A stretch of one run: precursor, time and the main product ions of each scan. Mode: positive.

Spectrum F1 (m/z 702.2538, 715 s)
mz|Int.
133.086|279
223.066|573
299.068|321
355.069|999
356.073|447
359.025|583
371.105|731
429.088|391
445.118|358
503.315|381

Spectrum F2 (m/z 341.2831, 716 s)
mz|Int.
158.124|481
178.075|379
200.145|413
214.994|379
229.992|472
276.085|442
294.179|400
296.148|693
298.171|430
339.223|999

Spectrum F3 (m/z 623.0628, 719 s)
mz|Int.
331.953|129
351.962|125
393.968|138
413.977|151
415.974|186
455.987|188
475.993|258
477.992|386
540.007|999
558.016|339

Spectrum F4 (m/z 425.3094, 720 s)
mz|Int.
95.087|508
111.082|775
114.094|334
128.058|331
219.049|512
236.135|366
240.130|373
288.168|334
298.166|999
423.119|480

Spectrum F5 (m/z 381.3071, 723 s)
mz|Int.
178.084|245
234.110|565
263.135|365
279.166|365
280.181|231
291.172|688
292.175|416
336.197|411
336.227|999
379.280|239

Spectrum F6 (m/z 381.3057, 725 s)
mz|Int.
112.078|168
126.087|166
178.087|181
180.098|227
182.117|165
234.112|542
236.127|179
279.168|308
291.171|999
336.230|910

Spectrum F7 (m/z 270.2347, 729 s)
mz|Int.
98.063|268
140.105|267
167.122|177
168.097|274
169.090|171
207.155|268
225.134|185
225.159|999
226.149|293
230.139|189

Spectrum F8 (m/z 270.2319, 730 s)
mz|Int.
98.060|159
112.078|256
126.091|158
140.106|286
167.120|245
168.100|577
169.082|92
169.112|96
225.157|999
226.161|93

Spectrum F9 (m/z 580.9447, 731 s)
mz|Int.
117.091|999
176.134|388
231.028|350
233.174|403
282.272|484
291.211|425
447.305|410
534.190|434
563.396|379
579.213|838

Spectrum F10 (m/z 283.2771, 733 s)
mz|Int.
109.066|186
109.104|445
134.097|999
135.097|306
161.102|188
201.111|214
210.130|418
211.135|326
212.146|185
225.153|302

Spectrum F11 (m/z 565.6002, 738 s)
mz|Int.
281.293|127
282.279|999
283.283|217
299.302|258
309.327|210
310.310|861
311.311|273
327.337|279
509.191|130
531.169|108

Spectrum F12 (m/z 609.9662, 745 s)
mz|Int.
117.091|340
175.132|638
239.098|380
300.054|354
355.076|999
371.246|380
517.293|469
518.295|394
549.391|415
593.334|375

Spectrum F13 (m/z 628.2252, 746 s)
mz|Int.
223.064|503
225.044|396
285.010|337
299.062|555
300.063|166
355.070|999
356.070|311
357.069|167
359.029|249
371.100|168

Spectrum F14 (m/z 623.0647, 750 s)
mz|Int.
351.961|127
353.953|101
393.973|249
415.971|124
455.987|177
475.993|200
477.986|445
540.008|999
541.015|141
558.018|278

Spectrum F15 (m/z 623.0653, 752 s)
mz|Int.
353.958|100
393.974|209
413.975|155
415.979|119
455.988|137
475.993|202
477.989|271
540.008|999
541.012|158
558.018|240

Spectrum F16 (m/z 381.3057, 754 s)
mz|Int.
126.094|421
178.120|172
180.103|375
206.115|169
225.159|404
234.111|562
263.138|381
279.182|221
291.169|999
336.230|922

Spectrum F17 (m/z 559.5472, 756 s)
mz|Int.
184.987|552
233.970|662
264.107|650
291.161|720
296.041|598
300.202|703
301.112|604
359.113|836
435.188|639
557.425|999

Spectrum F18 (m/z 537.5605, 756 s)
mz|Int.
139.073|39
211.046|33
281.292|233
282.280|999
283.252|38
283.283|202
284.270|33
299.307|245
311.290|36
461.267|80

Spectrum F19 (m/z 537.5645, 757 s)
mz|Int.
102.978|32
237.077|28
252.089|32
281.297|228
282.280|999
283.028|31
283.281|210
299.309|169
310.320|46
462.278|30

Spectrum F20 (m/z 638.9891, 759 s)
mz|Int.
117.091|790
123.104|388
175.133|999
203.134|394
206.151|336
229.042|339
291.211|500
636.155|397
637.298|342
637.360|463

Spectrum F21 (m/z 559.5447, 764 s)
mz|Int.
100.076|679
123.040|674
169.088|947
172.111|558
173.087|999
265.100|674
336.107|598
362.196|592
375.074|621
409.181|563

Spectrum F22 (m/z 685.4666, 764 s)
mz|Int.
117.087|512
167.070|551
182.167|502
195.096|999
211.020|512
268.969|561
496.274|517
607.221|497
683.408|698
683.454|497

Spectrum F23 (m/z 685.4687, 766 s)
mz|Int.
276.132|437
309.131|428
312.147|508
496.270|540
553.327|442
559.502|584
665.447|633
682.275|999
683.278|856
683.542|620

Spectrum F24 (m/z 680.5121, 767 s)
mz|Int.
439.201|338
495.268|999
496.279|352
551.327|979
552.331|377
553.325|109
607.390|712
608.389|186
663.445|370
664.453|240

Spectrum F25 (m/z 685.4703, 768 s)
mz|Int.
123.115|761
225.042|790
497.273|999
552.337|640
553.313|645
553.346|781
559.534|620
608.375|906
683.265|917
683.446|640

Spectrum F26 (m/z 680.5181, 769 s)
mz|Int.
439.200|121
495.265|999
496.265|341
551.326|975
552.335|348
607.391|829
608.398|335
609.390|131
663.455|495
664.451|181

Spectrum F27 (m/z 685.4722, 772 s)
mz|Int.
193.087|642
293.134|560
383.278|604
399.228|544
440.208|747
496.276|999
497.286|818
552.318|802
553.327|736
683.300|538

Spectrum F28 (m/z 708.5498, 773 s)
mz|Int.
225.057|691
301.058|510
356.069|913
357.063|680
358.070|999
360.030|594
362.034|508
495.276|907
552.343|589
663.459|550

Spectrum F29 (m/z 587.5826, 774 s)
mz|Int.
200.095|550
205.108|526
229.154|616
283.289|544
321.152|772
321.235|634
541.218|574
585.100|574
585.285|592
585.448|999

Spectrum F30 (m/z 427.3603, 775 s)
mz|Int.
163.145|738
179.067|751
191.113|684
237.107|892
266.146|690
291.144|905
298.167|771
325.212|999
385.183|838
425.219|851

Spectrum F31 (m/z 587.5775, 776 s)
mz|Int.
153.048|588
315.936|607
325.207|625
353.152|748
529.314|650
531.164|999
543.242|736
566.396|607
585.283|742
585.544|803

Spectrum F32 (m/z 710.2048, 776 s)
mz|Int.
301.062|84
359.064|75
375.095|85
495.271|151
551.321|124
607.382|124
608.391|118
663.462|81
707.164|834
708.169|999

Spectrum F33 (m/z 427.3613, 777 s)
mz|Int.
127.071|523
165.088|732
184.978|696
267.068|565
287.120|565
292.154|821
295.152|779
298.164|916
315.064|654
425.283|999

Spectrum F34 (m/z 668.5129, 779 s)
mz|Int.
117.087|606
136.074|999
175.130|788
177.115|539
233.175|842
271.266|753
313.202|546
314.203|553
497.268|546
505.329|521

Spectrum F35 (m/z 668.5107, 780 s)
mz|Int.
115.074|569
117.089|640
175.127|819
186.131|535
231.161|511
233.169|999
234.181|515
389.248|802
455.225|633
505.330|535

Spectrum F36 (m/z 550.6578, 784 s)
mz|Int.
123.121|646
154.873|700
229.052|646
251.054|561
259.936|711
281.932|571
296.334|897
298.346|999
511.189|582
546.061|561

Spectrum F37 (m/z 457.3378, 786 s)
mz|Int.
101.060|552
176.055|527
214.987|807
283.180|980
285.916|627
295.151|999
299.139|521
353.112|633
357.264|527
388.247|559

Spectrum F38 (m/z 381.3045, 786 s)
mz|Int.
112.077|125
126.088|252
178.120|116
225.162|182
234.108|418
236.126|173
263.171|115
291.174|553
336.229|999
337.231|255

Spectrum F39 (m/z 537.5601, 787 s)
mz|Int.
225.122|34
267.008|35
281.293|138
282.279|999
283.282|225
289.163|63
297.008|35
299.309|93
367.199|35
406.069|37

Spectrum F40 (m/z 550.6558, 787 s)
mz|Int.
131.072|486
222.122|481
237.105|449
238.080|481
241.919|458
277.070|458
299.061|724
371.103|440
510.187|568
512.185|999

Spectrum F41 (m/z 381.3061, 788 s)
mz|Int.
126.092|245
132.984|163
166.087|157
225.159|243
234.110|238
235.111|167
279.166|210
291.171|999
292.175|199
336.232|733

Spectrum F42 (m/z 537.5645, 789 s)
mz|Int.
195.123|58
210.019|42
233.977|48
281.297|171
282.279|999
283.283|229
299.308|230
300.306|38
308.166|41
485.311|46

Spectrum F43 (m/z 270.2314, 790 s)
mz|Int.
126.091|97
140.108|189
167.117|227
168.100|381
169.086|68
179.120|76
207.149|100
224.122|73
225.160|999
226.145|196

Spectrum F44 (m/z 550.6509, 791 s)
mz|Int.
123.081|527
154.874|999
177.113|618
273.004|573
287.918|793
299.067|522
300.066|533
305.128|567
512.172|693
548.305|578

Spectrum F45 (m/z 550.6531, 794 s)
mz|Int.
135.117|537
178.091|517
225.040|746
255.186|562
259.934|785
269.916|999
285.919|760
311.154|601
333.153|507
413.295|532

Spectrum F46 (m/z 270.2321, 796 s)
mz|Int.
98.061|147
126.089|95
140.106|235
167.118|168
168.103|360
169.081|224
207.151|210
224.132|136
225.160|999
226.158|182

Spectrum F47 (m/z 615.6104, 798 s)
mz|Int.
147.011|309
192.981|377
193.088|298
208.892|349
210.013|460
249.218|298
254.043|345
520.543|388
558.204|327
559.528|999

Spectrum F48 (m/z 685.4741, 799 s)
mz|Int.
121.104|308
125.097|284
251.120|339
292.207|363
359.042|999
365.226|330
423.142|275
428.134|336
545.300|290
682.522|302

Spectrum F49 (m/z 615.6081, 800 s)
mz|Int.
176.070|246
211.996|283
219.132|196
233.976|378
242.104|194
271.093|192
495.337|200
559.517|999
573.370|242
613.284|198

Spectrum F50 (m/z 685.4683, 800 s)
mz|Int.
95.084|721
101.073|692
147.006|885
156.102|749
271.096|820
421.188|728
497.286|813
511.158|999
512.229|771
682.263|685

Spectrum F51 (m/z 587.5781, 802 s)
mz|Int.
112.044|875
145.106|999
170.116|929
248.191|821
263.017|805
279.979|860
301.142|883
529.346|891
585.268|790
585.436|844

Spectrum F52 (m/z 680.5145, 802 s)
mz|Int.
439.212|164
495.266|999
496.270|306
551.331|887
552.331|441
607.387|635
608.393|362
609.421|94
663.459|403
664.460|151

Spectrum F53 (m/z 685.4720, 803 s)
mz|Int.
131.005|636
153.031|608
241.032|664
299.062|721
440.200|823
496.263|999
553.334|880
609.394|659
615.563|710
646.355|630

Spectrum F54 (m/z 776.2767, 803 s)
mz|Int.
223.064|391
225.045|232
299.064|633
355.070|999
356.072|500
357.076|229
359.033|380
360.025|187
371.098|292
429.091|243

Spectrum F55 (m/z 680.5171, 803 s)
mz|Int.
439.201|165
495.268|890
496.269|253
551.330|999
552.332|403
553.337|74
607.394|615
608.396|241
663.449|384
664.456|188

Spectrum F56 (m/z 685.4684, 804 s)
mz|Int.
440.201|536
496.270|819
497.275|563
552.331|604
553.338|484
559.523|552
608.390|508
609.393|999
615.574|392
665.476|725

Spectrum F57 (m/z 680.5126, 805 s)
mz|Int.
439.209|249
495.271|864
496.276|300
551.330|999
552.336|419
607.389|784
608.402|258
609.403|119
663.455|446
664.468|155

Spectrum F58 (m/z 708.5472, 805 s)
mz|Int.
439.199|173
495.265|867
496.266|353
551.327|999
552.332|336
607.395|771
608.393|416
609.394|146
663.450|586
664.447|333

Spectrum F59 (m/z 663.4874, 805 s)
mz|Int.
136.061|61
327.077|54
439.200|107
440.211|69
495.262|999
496.274|186
551.328|552
552.333|217
607.390|133
608.404|183

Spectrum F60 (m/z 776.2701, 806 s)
mz|Int.
223.064|357
225.044|215
285.009|292
299.062|650
355.070|999
356.071|290
359.030|559
371.101|357
373.088|183
429.092|271

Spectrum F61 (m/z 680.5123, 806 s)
mz|Int.
439.204|233
440.207|62
495.264|999
496.264|350
551.331|966
552.331|345
607.392|681
608.394|255
663.453|448
664.453|173

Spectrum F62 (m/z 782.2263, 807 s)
mz|Int.
223.064|571
224.067|489
225.044|448
299.062|680
300.063|688
301.062|611
355.070|974
356.067|605
357.071|999
361.033|436

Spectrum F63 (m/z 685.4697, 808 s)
mz|Int.
440.207|380
496.271|739
497.271|863
552.328|999
553.332|616
554.340|389
608.388|788
609.400|853
665.462|857

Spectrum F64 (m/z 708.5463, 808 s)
mz|Int.
439.203|152
495.268|755
496.272|200
551.328|999
552.331|327
607.388|760
608.393|297
663.455|758
664.458|322
665.465|126

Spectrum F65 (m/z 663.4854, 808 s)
mz|Int.
383.145|79
439.206|471
440.215|108
495.265|999
496.266|386
497.271|130
551.330|838
552.334|253
607.387|313
608.388|155

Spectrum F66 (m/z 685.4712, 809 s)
mz|Int.
223.067|227
496.276|574
497.272|395
552.334|309
553.335|999
608.396|252
609.392|250
610.398|241
665.447|227

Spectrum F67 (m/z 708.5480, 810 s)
mz|Int.
439.211|94
440.206|82
495.270|960
496.270|210
551.333|722
552.345|255
607.392|999
608.397|295
663.458|573
664.459|316

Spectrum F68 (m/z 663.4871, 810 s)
mz|Int.
210.009|74
383.140|161
439.204|301
440.203|94
495.265|999
496.269|445
551.329|545
552.329|250
607.393|340
608.398|181

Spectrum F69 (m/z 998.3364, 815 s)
mz|Int.
167.056|267
223.064|249
299.060|366
355.070|999
356.071|313
357.070|231
359.026|616
360.028|266
371.103|460
429.089|230

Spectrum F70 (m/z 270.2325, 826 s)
mz|Int.
126.089|157
140.107|191
167.115|180
168.102|603
169.088|124
169.106|106
207.146|255
208.151|97
225.158|999
226.153|279

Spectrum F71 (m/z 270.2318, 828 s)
mz|Int.
98.060|163
140.105|142
167.117|200
168.099|295
169.080|112
207.150|111
224.123|121
225.159|999
226.140|221
226.163|220

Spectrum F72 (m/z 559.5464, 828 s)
mz|Int.
103.989|856
210.025|803
217.107|803
224.020|848
240.008|999
256.028|785
290.983|767
422.166|803
458.318|830
471.409|812

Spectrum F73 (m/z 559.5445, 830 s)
mz|Int.
112.971|664
195.102|999
203.014|644
217.052|710
269.045|710
327.163|677
349.159|749
503.304|677
512.175|703
512.254|670

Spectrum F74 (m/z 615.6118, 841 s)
mz|Int.
142.936|179
158.964|368
181.019|151
189.045|153
210.018|229
216.925|999
218.920|225
226.952|631
233.978|238
251.035|185

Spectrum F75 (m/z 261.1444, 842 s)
mz|Int.
110.089|640
112.084|683
120.082|704
134.072|647
142.079|718
171.189|683
189.098|999
204.114|823
204.150|654
221.129|647

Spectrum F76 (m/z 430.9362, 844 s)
mz|Int.
147.002|61
158.964|999
159.964|76
161.018|95
166.883|61
219.024|64
226.953|605
343.178|80
428.306|77
429.311|106

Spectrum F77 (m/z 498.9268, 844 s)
mz|Int.
131.010|67
158.964|689
162.059|63
175.028|67
226.951|999
316.004|61
433.297|96
451.258|64
497.324|66
497.382|177

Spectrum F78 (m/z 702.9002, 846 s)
mz|Int.
158.964|315
225.993|21
226.953|999
227.953|58
228.956|32
294.934|39
362.926|178
430.917|74
699.439|23
699.957|28

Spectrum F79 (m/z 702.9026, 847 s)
mz|Int.
158.964|213
173.058|15
226.950|999
227.955|47
228.953|18
294.940|35
352.894|16
362.927|182
369.952|16
430.914|93

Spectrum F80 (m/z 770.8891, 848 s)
mz|Int.
158.964|141
175.027|16
226.952|999
227.959|35
251.027|18
294.938|114
362.926|180
430.912|129
498.900|17
566.899|20

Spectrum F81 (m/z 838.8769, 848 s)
mz|Int.
158.964|90
216.921|26
226.951|999
294.939|81
362.927|410
430.913|310
431.918|34
498.905|81
566.890|40
634.871|35

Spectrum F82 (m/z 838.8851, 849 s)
mz|Int.
158.965|51
226.952|999
227.953|64
228.955|29
294.938|90
362.927|466
430.913|380
431.912|37
498.901|80
566.887|45

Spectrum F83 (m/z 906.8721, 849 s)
mz|Int.
158.963|117
226.951|999
294.939|122
362.927|638
363.931|47
430.914|547
498.906|175
566.887|116
634.873|59
702.858|44

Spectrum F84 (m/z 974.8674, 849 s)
mz|Int.
158.963|98
226.952|999
294.939|172
362.925|603
430.914|854
431.925|88
498.907|177
566.892|223
634.877|96
702.862|100

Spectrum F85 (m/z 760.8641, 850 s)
mz|Int.
158.965|212
216.923|450
218.922|112
226.949|999
352.894|297
354.899|139
362.929|212
757.520|589
758.014|423
758.511|251

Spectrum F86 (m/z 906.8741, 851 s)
mz|Int.
158.967|90
226.951|999
294.937|119
362.926|679
363.928|42
430.913|595
431.914|62
498.896|155
566.887|147
634.875|53

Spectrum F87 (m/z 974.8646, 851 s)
mz|Int.
158.965|141
226.951|999
294.939|113
362.926|600
363.930|50
430.912|897
498.900|189
566.886|220
634.875|135
702.860|85

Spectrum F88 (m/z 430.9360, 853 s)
mz|Int.
158.964|999
226.949|612
249.162|60
298.156|74
299.173|134
300.151|50
338.220|51
383.243|67
387.191|88
388.185|55

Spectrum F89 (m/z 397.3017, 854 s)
mz|Int.
112.075|49
225.162|46
234.111|86
236.129|61
263.178|52
291.171|688
292.178|92
336.231|999
337.230|191
338.234|94

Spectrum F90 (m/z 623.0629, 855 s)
mz|Int.
289.943|89
331.959|129
393.969|220
415.972|120
455.990|171
476.000|196
477.990|412
540.008|999
541.015|183
558.018|301

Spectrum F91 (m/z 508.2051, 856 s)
mz|Int.
237.926|605
239.932|968
241.941|630
255.936|999
257.935|911
267.919|618
282.918|418
283.919|698
285.927|703
301.925|723

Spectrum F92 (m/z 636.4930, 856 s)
mz|Int.
120.077|55
123.117|55
186.114|51
211.205|95
233.978|135
371.252|82
433.245|54
495.442|999
496.441|202
497.458|77

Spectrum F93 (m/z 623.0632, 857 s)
mz|Int.
331.955|161
393.973|155
413.979|121
415.975|154
455.990|194
475.996|176
477.990|289
540.004|999
541.009|94
558.015|331

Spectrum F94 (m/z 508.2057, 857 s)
mz|Int.
237.923|475
239.929|821
241.940|751
255.937|527
256.936|541
257.936|999
267.922|411
281.915|566
283.919|688
285.935|431

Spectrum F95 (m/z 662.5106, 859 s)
mz|Int.
119.116|85
136.066|81
362.140|87
439.228|85
467.195|91
495.257|135
521.454|999
522.454|320
614.250|86
614.884|80

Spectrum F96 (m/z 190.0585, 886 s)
mz|Int.
110.036|107
116.050|414
117.055|78
118.921|126
130.987|83
144.047|542
154.941|96
162.055|999
163.058|96
172.950|100

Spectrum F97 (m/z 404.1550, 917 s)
mz|Int.
97.029|94
136.062|999
137.060|137
165.000|97
195.001|104
213.013|159
223.176|90
274.080|82
333.978|78
344.991|90

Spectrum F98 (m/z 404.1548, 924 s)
mz|Int.
98.982|90
112.080|39
136.061|999
137.063|86
152.062|41
164.993|144
195.001|48
213.015|153
230.090|54
317.110|42

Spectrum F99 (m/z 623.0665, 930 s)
mz|Int.
331.954|110
393.971|247
413.977|144
415.974|135
455.986|201
475.994|279
477.988|423
540.005|999
541.008|144
558.016|357

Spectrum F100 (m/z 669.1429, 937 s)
mz|Int.
176.994|135
245.089|92
252.136|89
302.152|93
348.069|108
454.177|82
459.178|85
584.927|88
622.039|999
623.031|106

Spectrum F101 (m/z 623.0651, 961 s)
mz|Int.
331.955|130
393.972|215
413.978|135
415.973|125
455.991|192
475.995|235
477.988|378
540.007|999
541.010|114
558.017|320

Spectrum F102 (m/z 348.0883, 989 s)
mz|Int.
109.064|46
119.036|48
136.062|999
137.065|111
152.057|154
162.054|53
164.994|102
171.120|47
287.942|48
288.984|72

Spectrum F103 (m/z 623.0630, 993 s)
mz|Int.
331.955|143
393.970|275
413.977|189
415.973|157
455.987|201
475.993|248
477.990|386
540.006|999
541.008|119
558.018|320

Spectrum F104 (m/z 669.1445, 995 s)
mz|Int.
112.049|151
152.058|51
199.069|55
314.987|59
420.083|98
477.982|57
532.533|57
540.013|103
622.026|999
623.035|122

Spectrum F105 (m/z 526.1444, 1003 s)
mz|Int.
152.057|999
176.058|221
194.067|338
206.068|37
218.065|67
260.077|61
278.087|250
296.095|122
314.111|822
315.109|67

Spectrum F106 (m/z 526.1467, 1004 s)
mz|Int.
152.057|999
153.059|77
164.055|96
176.058|218
194.068|330
218.066|78
260.073|111
278.088|180
296.099|189
314.108|481

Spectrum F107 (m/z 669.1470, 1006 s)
mz|Int.
112.051|234
136.065|62
152.056|93
176.991|70
303.987|61
420.073|105
540.025|83
558.018|62
622.030|999
623.033|165

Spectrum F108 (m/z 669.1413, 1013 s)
mz|Int.
112.052|121
128.048|46
152.059|128
303.932|44
475.000|44
540.004|85
602.010|57
622.032|999
622.153|50
623.032|187

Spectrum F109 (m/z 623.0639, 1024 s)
mz|Int.
331.954|156
393.970|253
413.978|174
415.973|156
455.988|229
475.993|230
477.990|396
540.006|999
541.007|124
558.017|352

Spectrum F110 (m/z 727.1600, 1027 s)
mz|Int.
152.056|999
153.060|109
364.063|312
365.061|55
438.035|44
540.008|53
602.026|74
622.021|52
622.061|42
623.036|44

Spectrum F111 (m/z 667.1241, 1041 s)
mz|Int.
153.040|50
263.080|47
362.972|46
540.005|145
558.009|70
615.045|51
622.031|999
622.196|65
622.967|55
623.036|164

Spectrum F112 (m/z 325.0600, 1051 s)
mz|Int.
96.047|65
97.029|999
98.034|130
113.031|75
121.027|82
121.130|91
148.050|77
167.047|80
191.042|163
308.872|73

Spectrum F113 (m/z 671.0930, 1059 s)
mz|Int.
119.012|74
126.071|69
152.059|64
256.992|86
346.965|97
347.027|999
348.030|225
622.036|77
623.035|188
624.056|98

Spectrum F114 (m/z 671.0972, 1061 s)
mz|Int.
136.066|93
152.054|99
217.951|71
234.996|146
346.949|70
347.024|999
348.025|90
600.036|75
622.032|171
623.044|165

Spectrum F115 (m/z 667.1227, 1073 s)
mz|Int.
97.030|93
213.016|29
325.047|123
347.028|227
391.963|27
477.987|27
540.007|49
558.026|34
622.029|999
623.035|172

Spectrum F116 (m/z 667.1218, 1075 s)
mz|Int.
97.024|33
112.050|25
234.993|24
325.041|53
347.026|155
398.026|25
558.005|59
622.029|999
623.029|119
624.029|44

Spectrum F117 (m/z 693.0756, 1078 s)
mz|Int.
124.939|97
256.980|119
348.027|76
355.894|72
360.820|69
369.006|239
401.924|64
423.822|68
558.029|69
622.028|999

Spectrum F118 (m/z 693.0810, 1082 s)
mz|Int.
152.055|110
256.984|77
369.004|479
384.957|63
448.496|77
480.841|73
539.995|89
582.021|64
622.024|999
623.031|154

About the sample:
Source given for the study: Colostethus panamansis
Mass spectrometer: maXis
Setting: ventral skin
Extract: ethyl acetate
Medium: R2A broth
Data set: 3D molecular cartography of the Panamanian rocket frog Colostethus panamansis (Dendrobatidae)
